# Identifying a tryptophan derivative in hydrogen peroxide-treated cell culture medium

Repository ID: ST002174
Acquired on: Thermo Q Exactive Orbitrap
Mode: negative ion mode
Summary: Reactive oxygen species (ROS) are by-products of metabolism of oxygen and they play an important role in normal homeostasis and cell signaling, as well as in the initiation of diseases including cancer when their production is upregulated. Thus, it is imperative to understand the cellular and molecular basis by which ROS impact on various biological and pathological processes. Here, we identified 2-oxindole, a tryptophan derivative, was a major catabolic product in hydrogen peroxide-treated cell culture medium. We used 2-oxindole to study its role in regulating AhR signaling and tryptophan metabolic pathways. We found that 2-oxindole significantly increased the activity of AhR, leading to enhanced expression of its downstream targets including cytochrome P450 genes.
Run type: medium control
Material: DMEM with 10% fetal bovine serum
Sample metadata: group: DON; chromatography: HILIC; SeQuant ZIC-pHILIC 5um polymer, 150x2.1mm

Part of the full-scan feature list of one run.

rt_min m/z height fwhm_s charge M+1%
12.08 404.1051 8.5e4 12 1 13
12.08 91.0389 7.2e4 7 - -
12.08 377.0861 6.5e4 17 1 13
12.08 99.0077 2.5e4 18 - -
12.10 363.0914 4.4e4 14 - -
12.13 175.0240 8.3e4 15 - -
12.15 168.9900 6.5e4 14 - -
12.15 171.0668 2.9e4 6 - -
12.15 91.0052 2.5e4 87 - -
12.17 167.9787 2.6e4 15 - -
12.20 186.0513 2.4e4 15 - -
12.22 194.0244 1.0e5 22 1 20
12.22 91.0389 7.3e4 14 - -
12.22 134.0462 3.7e4 36 - -
12.22 229.0826 3.4e4 19 - -
12.22 216.1349 2.7e4 11 - -
12.24 210.9311 2.3e5 45 - -
12.24 115.0430 1.7e5 18 - -
12.24 168.8355 1.6e5 7 - -
12.24 172.8295 1.4e5 7 - -
12.24 286.9120 1.3e5 48 - -
12.24 288.9091 5.2e4 51 - -
12.24 209.9337 4.9e4 51 1 14
12.24 198.9537 4.8e4 204 - -
12.24 171.0669 4.4e4 6 - -
12.24 215.0323 4.0e4 5 1 20
12.24 172.8312 3.1e4 7 - -
12.26 94.9629 7.1e4 21 - -
12.29 211.9994 3.3e4 15 - -
12.29 172.9159 2.6e4 21 - -
12.31 155.9460 3.7e4 65 - -
12.33 174.9540 1.6e5 64 - -
12.33 93.0167 1.2e5 22 - -
12.33 174.9613 3.3e4 66 - -
12.36 310.9022 8.5e4 60 - -
12.36 233.9240 5.6e4 60 - -
12.36 336.8986 4.8e4 118 - -
12.36 116.9585 4.4e4 168 - -
12.36 292.8916 4.3e4 61 - -
12.36 156.9541 3.3e4 57 - -
12.38 167.9964 1.2e5 12 - -
12.40 173.9567 2.5e5 64 - -
12.40 313.9311 1.2e5 64 - -
12.40 91.0389 8.5e4 17 - -
12.40 160.0243 7.0e4 14 - -
12.40 280.1039 4.0e4 12 - -
12.40 173.0083 3.4e4 11 - -
12.43 194.9392 1.0e5 62 - -
12.45 134.9721 8.8e4 58 - -
12.47 150.0301 1.5e5 12 - -
12.47 94.9963 7.6e4 41 - -
12.47 105.0367 4.0e4 12 - -
12.47 134.9596 3.9e4 58 - -
12.47 166.9954 3.7e4 11 - -
12.47 258.9210 3.2e4 66 - -
12.49 234.9321 2.9e4 60 - -
12.56 94.9624 6.2e4 12 - -
12.56 260.9985 5.9e4 14 - -
12.56 229.0116 4.3e4 23 - -
12.59 265.0056 4.6e4 14 - -
12.59 245.0193 3.1e4 12 - -
12.59 276.9316 3.1e4 64 - -
12.59 161.0082 2.8e4 12 - -
12.59 90.0087 2.7e4 6 - -
12.61 247.0306 8.9e4 12 - -
12.61 148.9637 4.8e4 12 - -
12.61 234.9212 3.1e4 61 - -
12.66 170.8325 1.8e5 6 - -
12.66 168.8354 1.0e5 6 - -
12.66 172.8294 8.2e4 6 - -
12.66 136.8621 2.5e4 11 - -
12.68 355.0415 6.4e4 11 - -
12.70 145.0510 1.0e5 7 - -
12.70 163.0617 8.9e4 12 - -
12.70 131.0352 8.8e4 7 - -
12.70 148.0507 7.3e4 11 - -
12.70 107.0433 6.5e4 11 - -
12.70 136.0506 6.5e4 11 - -
12.70 133.0510 6.3e4 11 - -
12.70 122.0349 6.0e4 11 - -
12.70 121.0509 5.9e4 11 - -
12.70 110.0349 5.4e4 11 - -
12.70 186.0779 4.3e4 12 - -
12.70 134.0350 4.3e4 7 - -
12.70 157.0512 4.1e4 7 - -
12.70 147.0667 3.8e4 11 - -
12.70 130.0400 3.6e4 7 - -
12.70 159.0669 3.6e4 11 - -
12.70 171.0670 3.5e4 17 - -
12.70 118.0400 3.3e4 12 - -
12.70 175.0619 2.8e4 12 - -
12.70 162.0664 2.8e4 12 - -
12.72 307.1512 1.5e5 14 1 12
12.72 259.0224 6.5e4 29 - -
12.72 94.9965 6.5e4 14 - -
12.72 315.1655 2.6e4 15 - -
12.75 152.9702 3.4e4 60 - -
12.77 194.9963 5.3e4 12 - -
12.77 140.0108 3.2e4 32 - -
12.79 193.0347 7.9e4 32 - -
